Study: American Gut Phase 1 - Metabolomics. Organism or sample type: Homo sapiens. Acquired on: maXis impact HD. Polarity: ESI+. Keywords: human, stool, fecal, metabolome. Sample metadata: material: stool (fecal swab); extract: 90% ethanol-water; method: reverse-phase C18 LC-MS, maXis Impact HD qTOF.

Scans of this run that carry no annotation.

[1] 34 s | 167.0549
strong (>30%): 84.960 167.055
medium (5-30%): 120.077 121.084 123.971 125.981 143.994 162.011
weak (<5%): 122.037 133.084 152.037

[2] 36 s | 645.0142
strong (>30%): 489.166 522.418 551.999 641.502 641.558
medium (5-30%): 343.022 393.959 435.959 503.002 549.082 551.036 582.996 588.238 607.381 641.976

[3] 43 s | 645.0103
strong (>30%): 226.933 256.125 288.924 316.985 384.831 455.148 497.504 551.977 566.026 604.449 608.733 638.258 639.053 641.512 641.989 645.013
medium (5-30%): 404.967 432.086 498.849 568.141 622.015 630.886

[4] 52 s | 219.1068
strong (>30%): 123.019 190.001 217.104 219.110
medium (5-30%): 154.990 164.913 175.098 198.010

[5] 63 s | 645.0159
strong (>30%): 511.005 645.023
medium (5-30%): 301.020 305.029 337.173 348.980 385.131 439.981 492.868 540.940 554.789 603.027 624.006 631.507

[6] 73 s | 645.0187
strong (>30%): 83.022 602.028 645.013
medium (5-30%): 157.019 275.935 276.016 318.880 436.958 438.762 475.778 499.098 523.940 527.772 596.460

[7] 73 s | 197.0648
strong (>30%): 197.067
medium (5-30%): 103.957 108.961 124.953 136.921 149.959 154.962 174.974

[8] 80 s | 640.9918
strong (>30%): 298.006 316.813 366.874 398.912 442.989 444.712 544.003 553.932 556.052 594.951 596.912 602.029 603.033 617.977

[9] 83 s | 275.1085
strong (>30%): 275.108
medium (5-30%): 210.001 250.932 256.161 267.066
weak (<5%): 173.074 209.948 229.995 231.090 259.112

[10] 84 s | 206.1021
strong (>30%): 188.070
medium (5-30%): 91.979 118.071 144.083 146.058 157.063 160.092 170.061 185.051 189.073 190.082 203.006
weak (<5%): 136.953 143.067 144.064 149.129 159.090 171.050 177.019 188.962

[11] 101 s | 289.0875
strong (>30%): 289.088
medium (5-30%): 126.049 155.974 166.922 173.086 187.079 220.927 227.207 254.164 262.059 281.915 282.877 286.927

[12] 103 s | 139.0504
strong (>30%): 113.983 128.942 135.048 139.053
medium (5-30%): 126.043 126.968

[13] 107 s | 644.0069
strong (>30%): 644.004
medium (5-30%): 142.938 296.039 373.970 387.060 435.964 438.405 476.982 477.963 512.229 527.056 558.439 573.653 597.107 602.047 607.898 623.034 640.999
weak (<5%): 317.079 412.973 435.815 490.665 579.979 583.937

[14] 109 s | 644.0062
strong (>30%): 644.012
medium (5-30%): 252.981 318.719 323.179 331.878 331.950 341.016 364.918 379.901 380.845 385.014 390.186 441.389 464.794 510.039 531.702 539.975 562.708 567.565 581.210 585.056 602.016 603.964 620.003 623.040 631.015 640.998 641.994

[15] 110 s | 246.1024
strong (>30%): 75.027 124.086 189.168 246.104
medium (5-30%): 160.073 202.059

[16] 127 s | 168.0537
strong (>30%): 168.054
medium (5-30%): 84.958 107.015 108.951 119.003 125.982 127.047 133.052 139.051 148.055 149.022 150.968 151.094
weak (<5%): 165.856

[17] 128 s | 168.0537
strong (>30%): 168.053
medium (5-30%): 84.961 126.044 139.051 147.037 148.053
weak (<5%): 80.944 82.017 103.005 104.963 115.007 125.977 139.925 139.983 143.993 144.958 146.039 149.020 150.090 151.005 151.025 151.071 152.001 155.040 159.028 162.006 163.025

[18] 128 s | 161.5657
strong (>30%): 116.140 126.044 135.048 139.051 145.016 148.056
medium (5-30%): 100.987 113.035 119.001 120.979 132.065 133.017 137.983 139.984 143.955 146.019 148.983 155.929 155.972 159.028

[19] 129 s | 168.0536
strong (>30%): 168.053
medium (5-30%): 84.959 126.044 139.054 148.056 162.011
weak (<5%): 89.058 91.019 104.030 119.002 125.989 137.019 139.117 145.018 146.064 155.048

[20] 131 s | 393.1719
strong (>30%): 393.176
medium (5-30%): 83.085 149.021 167.034 254.142 276.033 282.011 296.097 317.122 322.114 333.234 340.014 349.018 351.419 357.004 360.009 375.271 388.858 391.106 391.146
weak (<5%): 312.218

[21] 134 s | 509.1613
strong (>30%): 509.166
medium (5-30%): 177.110 195.059 220.960 239.058 283.116 295.077 297.085 300.039 336.099 349.186 381.054 393.159 415.150 425.266 429.073 442.997 489.184 495.029 507.226
weak (<5%): 283.955 285.131 405.171 469.114 489.115

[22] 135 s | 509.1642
strong (>30%): 509.163
medium (5-30%): 131.011 149.021 173.997 195.060 221.078 234.990 283.174 320.275 437.864 466.005 507.155
weak (<5%): 89.057 101.018 151.029 197.054 200.101 215.136 239.081 242.915 261.130 280.099 303.137 312.059 368.122 369.036 390.169 465.126

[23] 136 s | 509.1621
strong (>30%): 509.162
medium (5-30%): 123.117 221.079 239.083 327.138 399.024 400.955 419.170 425.023 441.187 491.235 504.090
weak (<5%): 173.106 237.083 271.096 303.082 363.164 392.916 398.490 432.226 458.805 495.227 506.153 507.136

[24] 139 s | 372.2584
strong (>30%): 327.200 372.256
medium (5-30%): 84.077 89.058 103.037 120.996 133.079 147.066 153.024 169.036 183.080 221.136 240.940 283.173 327.108 327.167 328.200 337.150 351.164 355.164 359.999
weak (<5%): 177.108 191.081 216.095 220.968 221.977 303.872 327.961

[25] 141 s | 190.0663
strong (>30%): 161.063 190.067
medium (5-30%): 104.031 125.039 137.016 139.981 143.968 148.055 149.963 155.048 173.997 178.996
weak (<5%): 165.998

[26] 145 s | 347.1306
strong (>30%): 347.131
medium (5-30%): 133.088 136.074 155.970 177.106 188.078 193.978 211.079 215.056 223.033 229.085 257.087 259.115 264.008 265.941 266.030 302.128 303.114 314.120 323.375 328.194 330.204 331.320 335.154 345.102 345.150 345.183 345.216

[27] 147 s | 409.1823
strong (>30%): 407.187 409.183
weak (<5%): 231.087 275.110 305.151 319.134 349.179 363.162 407.098

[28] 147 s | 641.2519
strong (>30%): 371.227
medium (5-30%): 89.058 133.085 156.011 177.110 271.030 372.231
weak (<5%): 90.065 131.071 134.089 157.015 178.115 221.136 265.166 272.042 283.183 327.199 371.175 373.232

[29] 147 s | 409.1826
strong (>30%): 407.188
medium (5-30%): 349.181 409.184
weak (<5%): 350.184

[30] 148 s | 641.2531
strong (>30%): 371.226
medium (5-30%): 89.059 133.085 156.011 177.111 221.138 271.030 372.233
weak (<5%): 134.092 157.008 178.114 272.028 273.023 277.972 283.167 327.196 371.153 373.238 502.768 553.201

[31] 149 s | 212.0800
strong (>30%): 212.079
medium (5-30%): 126.047 139.053 148.058 161.065 168.047 183.078 184.082
weak (<5%): 130.085 133.019 143.991 145.017 146.018 147.038 162.067 178.047 182.058 195.128 197.009 197.863 207.053

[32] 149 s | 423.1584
strong (>30%): 421.167 423.159
medium (5-30%): 363.163
weak (<5%): 90.976 145.015 151.975 165.102 191.018 195.115 207.045 215.065 233.068 251.089 253.103 289.089 296.919 305.161 308.993 311.061 321.124 326.239 333.075 344.903 345.173 365.139 378.941 391.125 415.853

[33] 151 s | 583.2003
strong (>30%): 583.199
medium (5-30%): 89.060 142.940 276.101 331.165 422.795 444.119 463.250 481.270 581.270
weak (<5%): 109.000 184.161 215.056 253.986 292.922 310.126 345.067 375.089 388.140 428.940 453.057 459.222 464.275 482.274 558.148 575.211 580.200 581.172

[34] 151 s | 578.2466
strong (>30%): 481.264 482.266
medium (5-30%): 195.055 202.864 211.054 223.067 234.960 251.099 290.120 331.258 353.068 368.673 429.209 431.000 480.100 481.161 492.329 495.229 545.952 559.154 576.139
weak (<5%): 163.073 177.119 231.854 233.070 423.234 436.228 486.480

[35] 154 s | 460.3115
strong (>30%): 415.250 460.311
medium (5-30%): 89.061 133.083 416.256
weak (<5%): 90.065 103.038 117.073 203.092 223.026 239.148 241.037 287.105 290.110 293.088 298.086 309.185 337.147 352.029 373.377 374.236 384.247 388.453 425.212 439.216 443.204 444.116 444.216

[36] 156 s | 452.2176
strong (>30%): 393.209 452.217
medium (5-30%): 394.212

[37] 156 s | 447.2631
strong (>30%): 133.084 429.231
medium (5-30%): 87.043 89.058 103.038 131.069 147.065 163.095 177.111 191.089 221.135 235.115 393.209 411.221 430.236 447.263
weak (<5%): 90.062 103.073 134.088 175.095 178.115 279.143 323.167 371.228 383.226 385.204 386.216 431.234

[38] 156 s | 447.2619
strong (>30%): 103.038 429.233
medium (5-30%): 87.043 89.058 131.070 133.084 147.063 177.110 191.093 235.114 393.208 430.234 447.263
weak (<5%): 103.074 104.042 121.084 175.093 178.117 221.140 265.158 279.143 323.175 341.177 383.227 384.227 385.230 411.226 431.234

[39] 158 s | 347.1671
strong (>30%): 347.167
medium (5-30%): 227.065 246.118 345.114 345.150
weak (<5%): 89.058 135.088 171.051 171.091 173.058 189.033 200.137 205.015 212.098 213.113 220.954 229.059 237.048 238.175 251.022 265.985 286.683 297.123

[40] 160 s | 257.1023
strong (>30%): 138.031 147.037 182.056 257.102
medium (5-30%): 89.060 126.041 135.034 137.034 139.029 146.037 148.039 151.973 156.040 159.050 159.079 160.044 178.003 183.076 196.087 203.073 204.070 205.015 222.159 232.974 234.093 247.047 248.034 249.042

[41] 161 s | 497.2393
strong (>30%): 495.241
medium (5-30%): 437.234 497.238
weak (<5%): 438.242

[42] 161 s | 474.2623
strong (>30%): 89.059 133.085 459.280
medium (5-30%): 177.111 221.137 460.283
weak (<5%): 87.043 103.038 131.068 134.088 178.113 265.164 309.190 327.201 371.225 415.255

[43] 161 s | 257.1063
strong (>30%): 89.061 117.085 133.088 138.035 139.050 140.076 146.044 147.037 160.044 161.066 168.051 182.028 183.056 183.087 190.060 194.239 196.080 201.048 203.074 204.071 205.092 233.977 235.045 235.097 247.048 249.043 250.989 251.075

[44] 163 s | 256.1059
strong (>30%): 256.106
medium (5-30%): 118.028 120.067 139.048 148.061 154.053 155.047 155.979 161.061 168.056 169.001 174.069 177.043 181.062 183.078 204.042 205.011 205.091 212.077 214.965 227.108 228.112 241.188 247.118 250.980
weak (<5%): 211.103 221.012 251.075

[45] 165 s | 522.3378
strong (>30%): 89.059 133.085 503.305 520.332
medium (5-30%): 177.111 221.137 504.308 505.310
weak (<5%): 87.043 90.062 107.068 131.069 134.088 175.095 178.115 265.162 271.129 309.188 327.201 353.214 371.228 397.240 415.252 459.279 522.338

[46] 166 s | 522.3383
strong (>30%): 89.059 133.085 503.306 520.332
medium (5-30%): 177.111 221.137 504.309
weak (<5%): 87.043 90.063 131.070 134.088 175.094 178.115 265.164 271.130 283.174 309.189 327.202 353.216 397.239 415.253 459.277 505.312 522.338

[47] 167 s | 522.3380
strong (>30%): 89.059 133.085 503.305 520.332
medium (5-30%): 177.111 221.137 504.309
weak (<5%): 87.043 90.063 107.069 134.089 175.094 178.117 265.164 283.175 309.189 327.203 353.215 397.242 415.251 459.281 485.294 505.313 522.337

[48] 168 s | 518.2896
strong (>30%): 89.059 133.085 503.305
medium (5-30%): 103.037 177.111 221.137 504.308
weak (<5%): 87.043 90.061 131.068 147.063 175.095 178.117 191.090 219.123 235.114 265.162 279.144 283.175 309.192 327.199 371.226 397.246 415.252 459.277 485.292 505.314 518.289

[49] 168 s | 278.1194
strong (>30%): 278.119
medium (5-30%): 139.051 146.036 146.975 152.058 159.048 161.066 169.055 177.012 178.982 179.928 181.064 182.063 183.077 189.043 190.062 195.053 203.072 207.053 221.071 227.102 237.067 247.081 249.036 249.121 251.075 254.082 263.163

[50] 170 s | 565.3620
strong (>30%): 89.059 133.085 547.333 565.363
medium (5-30%): 177.111 221.136 548.337 549.339
weak (<5%): 87.045 90.062 107.068 117.090 131.069 134.089 175.098 178.112 219.119 265.163 283.173 309.192 327.203 353.217 397.245 441.268 459.281 547.223

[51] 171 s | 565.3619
strong (>30%): 89.059 133.085 547.332 565.362
medium (5-30%): 177.111 221.138 548.335 549.337
weak (<5%): 87.044 90.062 107.069 131.070 134.089 175.095 178.114 265.165 283.177 309.188 327.201 353.216 371.226 397.240 415.258 441.265 459.276 503.305 550.343
